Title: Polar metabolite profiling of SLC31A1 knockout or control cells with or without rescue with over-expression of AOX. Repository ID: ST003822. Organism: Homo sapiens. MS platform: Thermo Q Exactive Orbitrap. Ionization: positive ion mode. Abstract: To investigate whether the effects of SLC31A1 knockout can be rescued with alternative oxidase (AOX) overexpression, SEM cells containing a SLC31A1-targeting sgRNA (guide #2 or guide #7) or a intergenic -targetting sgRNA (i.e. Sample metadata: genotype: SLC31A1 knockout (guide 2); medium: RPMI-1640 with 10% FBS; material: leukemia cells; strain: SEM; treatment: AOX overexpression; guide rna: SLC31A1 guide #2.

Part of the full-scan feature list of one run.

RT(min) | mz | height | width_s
5.47 | 157.049 | 6.6e4 | 44
5.47 | 185.044 | 5.3e4 | 34
5.47 | 136.087 | 3.8e4 | 12
5.50 | 217.118 | 2.6e5 | 31
5.50 | 286.139 | 2.5e5 | 43
5.50 | 130.086 | 1.1e5 | 28
5.50 | 185.100 | 6.3e4 | 9
5.50 | 166.105 | 5.6e4 | 7
5.50 | 189.050 | 4.3e4 | 12
5.50 | 201.051 | 3.7e4 | 7
5.52 | 303.081 | 5.4e4 | 25
5.52 | 417.019 | 4.1e4 | 15
5.55 | 254.012 | 5.6e4 | 28
5.55 | 274.274 | 5.1e4 | 56
5.55 | 202.180 | 4.4e4 | 27
5.57 | 264.079 | 2.0e5 | 38
5.57 | 459.069 | 1.7e5 | 37
5.57 | 130.061 | 1.4e5 | 31
5.57 | 347.096 | 9.6e4 | 47
5.57 | 214.119 | 8.2e4 | 56
5.57 | 245.113 | 7.5e4 | 68
5.57 | 368.107 | 5.9e4 | 83
5.57 | 207.124 | 4.8e4 | 60
5.57 | 239.102 | 4.6e4 | 13
5.57 | 144.102 | 3.9e4 | 16
5.57 | 193.159 | 3.9e4 | 15
5.57 | 210.087 | 3.7e4 | 16
5.60 | 312.119 | 1.2e5 | 59
5.60 | 106.086 | 1.1e5 | 24
5.60 | 296.096 | 7.1e4 | 65
5.60 | 679.003 | 6.4e4 | 47
5.60 | 148.087 | 4.0e4 | 15
5.60 | 156.029 | 4.0e4 | 12
5.60 | 144.085 | 3.9e4 | 7
5.62 | 131.081 | 3.9e5 | 47
5.62 | 196.108 | 2.4e5 | 29
5.62 | 113.071 | 1.6e5 | 52
5.62 | 118.091 | 1.5e5 | 21
5.62 | 127.073 | 9.2e4 | 18
5.62 | 119.083 | 8.3e4 | 19
5.62 | 185.100 | 6.5e4 | 13
5.62 | 154.074 | 6.2e4 | 38
5.62 | 187.180 | 5.8e4 | 34
5.62 | 260.124 | 5.1e4 | 32
5.62 | 136.039 | 4.8e4 | 16
5.62 | 248.150 | 4.7e4 | 57
5.62 | 141.123 | 4.5e4 | 15
5.62 | 212.164 | 4.4e4 | 16
5.62 | 128.034 | 3.2e4 | 10
5.64 | 162.076 | 2.5e5 | 26
5.64 | 176.139 | 2.2e5 | 24
5.64 | 259.092 | 1.8e5 | 31
5.64 | 118.083 | 1.2e5 | 18
5.64 | 284.041 | 9.8e4 | 66
5.64 | 118.052 | 8.5e4 | 19
5.64 | 185.084 | 7.4e4 | 52
5.64 | 250.988 | 6.4e4 | 9
5.64 | 164.067 | 5.1e4 | 15
5.64 | 80.049 | 4.5e4 | 19
5.64 | 382.133 | 4.5e4 | 15
5.64 | 110.060 | 4.1e4 | 26
5.67 | 197.092 | 1.5e5 | 32
5.67 | 221.056 | 5.0e4 | 12
5.67 | 132.061 | 4.6e4 | 13
5.67 | 285.094 | 4.1e4 | 18
5.67 | 89.071 | 3.8e4 | 12
5.69 | 173.056 | 4.4e5 | 35
5.69 | 315.118 | 3.7e5 | 68
5.69 | 306.098 | 1.6e5 | 18
5.69 | 206.066 | 8.2e4 | 56
5.69 | 269.077 | 6.1e4 | 57
5.69 | 138.122 | 4.8e4 | 12
5.69 | 304.150 | 4.6e4 | 13
5.69 | 317.133 | 3.5e4 | 10
5.72 | 365.089 | 1.3e5 | 46
5.72 | 89.997 | 1.1e5 | 19
5.72 | 185.084 | 8.5e4 | 43
5.72 | 318.117 | 7.5e4 | 50
5.72 | 144.138 | 7.2e4 | 102
5.72 | 560.043 | 6.2e4 | 12
5.72 | 218.102 | 5.4e4 | 97
5.72 | 385.069 | 4.9e4 | 32
5.72 | 255.098 | 4.6e4 | 29
5.74 | 170.118 | 6.3e4 | 92
5.74 | 142.074 | 6.0e4 | 59
5.74 | 91.107 | 5.8e4 | 21
5.74 | 313.142 | 5.0e4 | 150
5.74 | 200.165 | 4.6e4 | 10
5.74 | 290.269 | 4.4e4 | 47
5.74 | 197.056 | 4.4e4 | 34
5.74 | 288.089 | 3.8e4 | 9
5.77 | 173.128 | 1.2e5 | 22
5.77 | 132.107 | 8.6e4 | 26
5.77 | 172.116 | 6.1e4 | 68
5.77 | 196.080 | 4.0e4 | 12
5.77 | 227.212 | 4.0e4 | 35
5.77 | 302.134 | 3.4e4 | 21
5.79 | 225.087 | 2.4e5 | 24
5.79 | 185.101 | 7.5e4 | 22
5.79 | 136.022 | 6.0e4 | 122
